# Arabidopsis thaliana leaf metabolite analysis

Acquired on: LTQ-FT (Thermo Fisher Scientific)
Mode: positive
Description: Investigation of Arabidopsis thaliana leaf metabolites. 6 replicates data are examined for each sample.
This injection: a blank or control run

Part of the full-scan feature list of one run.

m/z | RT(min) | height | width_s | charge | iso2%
1101.594 | 0.06 | 8.0e3 | 5 | - | -
269.948 | 0.08 | 5.8e3 | 5 | - | -
308.002 | 0.09 | 4.7e4 | 6 | - | -
810.359 | 0.09 | 5.5e3 | 6 | - | -
309.999 | 0.12 | 5.5e4 | 4 | - | -
814.988 | 0.17 | 7.9e3 | 10 | - | -
1101.595 | 0.26 | 5.2e3 | 8 | - | -
810.361 | 0.29 | 5.8e3 | 7 | - | -
308.001 | 0.34 | 7.5e4 | 15 | - | -
269.948 | 0.34 | 7.8e3 | 13 | - | -
1361.762 | 0.40 | 9.6e3 | 9 | - | -
609.251 | 0.40 | 6.2e3 | 11 | - | -
814.988 | 0.41 | 9.1e3 | 12 | - | -
397.212 | 0.45 | 5.5e3 | 11 | - | -
1087.682 | 0.46 | 8.9e3 | 10 | - | -
309.999 | 0.51 | 7.7e4 | 7 | - | -
265.954 | 0.51 | 2.1e4 | 32 | - | -
810.388 | 0.51 | 2.1e4 | 10 | - | -
810.875 | 0.52 | 6.8e3 | 8 | - | -
808.406 | 0.55 | 1.2e4 | 20 | - | -
609.310 | 0.57 | 6.1e3 | 7 | - | -
812.422 | 0.65 | 1.4e4 | 27 | - | -
267.951 | 0.66 | 1.8e4 | 10 | - | -
224.945 | 0.66 | 5.8e3 | 9 | - | -
309.998 | 0.68 | 7.7e4 | 5 | - | -
1361.259 | 0.68 | 1.6e4 | 11 | - | -
810.387 | 0.68 | 1.5e4 | 6 | - | -
1126.687 | 0.68 | 1.0e4 | 13 | - | -
1119.729 | 0.68 | 9.5e3 | 9 | - | -
311.001 | 0.76 | 1.2e4 | 17 | - | -
308.001 | 0.80 | 7.2e4 | 25 | 1 | 92
1125.639 | 0.88 | 1.2e4 | 7 | - | -
1186.652 | 0.88 | 1.1e4 | 13 | - | -
680.349 | 0.88 | 9.1e3 | 14 | - | -
1087.682 | 0.89 | 1.5e4 | 5 | - | -
265.954 | 0.92 | 2.0e4 | 9 | - | -
307.996 | 0.92 | 4.0e3 | 8 | - | -
309.004 | 0.94 | 1.3e4 | 19 | - | -
609.315 | 0.94 | 6.4e3 | 10 | - | -
810.466 | 0.94 | 5.0e3 | 8 | - | -
816.987 | 0.95 | 9.0e3 | 11 | - | -
830.392 | 0.97 | 1.9e4 | 12 | - | -
608.268 | 0.97 | 1.3e4 | 26 | - | -
224.945 | 0.97 | 8.5e3 | 9 | - | -
1105.715 | 0.97 | 5.8e3 | 6 | - | -
1102.616 | 0.97 | 4.0e3 | 6 | - | -
309.998 | 0.98 | 8.1e4 | 15 | 1 | 32
397.212 | 0.98 | 9.0e3 | 9 | - | -
810.873 | 0.98 | 4.8e3 | 8 | - | -
570.827 | 1.00 | 1.8e4 | 12 | - | -
609.341 | 1.00 | 2.5e3 | 6 | - | -
308.001 | 1.02 | 8.0e4 | 14 | - | -
265.954 | 1.02 | 2.0e4 | 21 | - | -
553.931 | 1.02 | 1.9e4 | 18 | - | -
267.952 | 1.02 | 1.9e4 | 5 | - | -
811.391 | 1.02 | 8.2e3 | 19 | - | -
829.362 | 1.02 | 3.0e3 | 9 | - | -
609.250 | 1.03 | 7.3e3 | 25 | - | -
222.948 | 1.03 | 5.6e3 | 13 | - | -
265.956 | 1.05 | 6.5e3 | 10 | - | -
1102.798 | 1.05 | 6.1e3 | 8 | - | -
609.328 | 1.05 | 4.6e3 | 12 | - | -
1361.266 | 1.07 | 9.0e3 | 8 | - | -
269.948 | 1.07 | 8.4e3 | 25 | - | -
267.951 | 1.08 | 2.2e4 | 8 | - | -
1124.630 | 1.09 | 7.3e3 | 17 | - | -
821.407 | 1.13 | 1.3e4 | 14 | - | -
1122.174 | 1.13 | 8.7e3 | 5 | - | -
609.236 | 1.13 | 6.3e3 | 7 | - | -
1186.653 | 1.14 | 9.4e3 | 8 | - | -
309.999 | 1.16 | 6.3e4 | 6 | - | -
308.002 | 1.16 | 6.2e4 | 8 | - | -
1103.653 | 1.20 | 8.1e3 | 17 | - | -
609.311 | 1.20 | 5.8e3 | 19 | - | -
808.406 | 1.25 | 1.4e4 | 5 | - | -
309.993 | 1.25 | 6.5e3 | 8 | - | -
1126.686 | 1.30 | 1.4e4 | 4 | - | -
553.930 | 1.30 | 1.2e4 | 4 | - | -
1101.784 | 1.34 | 8.5e3 | 10 | - | -
816.985 | 1.34 | 5.6e3 | 7 | - | -
311.001 | 1.36 | 9.1e3 | 19 | - | -
553.931 | 1.37 | 1.9e4 | 45 | - | -
222.948 | 1.37 | 5.7e3 | 11 | - | -
608.268 | 1.39 | 1.4e4 | 13 | - | -
609.311 | 1.40 | 1.0e4 | 3 | - | -
848.362 | 1.40 | 8.7e3 | 6 | - | -
810.388 | 1.42 | 2.8e4 | 46 | 2 | -
609.248 | 1.42 | 7.7e3 | 7 | - | -
810.362 | 1.42 | 5.6e3 | 11 | - | -
309.993 | 1.44 | 6.1e3 | 13 | - | -
553.250 | 1.44 | 5.6e3 | 8 | - | -
309.004 | 1.47 | 1.2e4 | 10 | - | -
311.995 | 1.48 | 2.4e4 | 11 | - | -
267.951 | 1.48 | 2.2e4 | 6 | - | -
1120.671 | 1.48 | 1.8e4 | 24 | - | -
812.423 | 1.51 | 1.7e4 | 29 | - | -
1121.172 | 1.53 | 3.5e4 | 10 | - | -
1185.649 | 1.53 | 1.9e4 | 6 | - | -
1118.722 | 1.53 | 1.6e4 | 21 | 1 | -
1103.651 | 1.53 | 1.1e4 | 6 | - | -
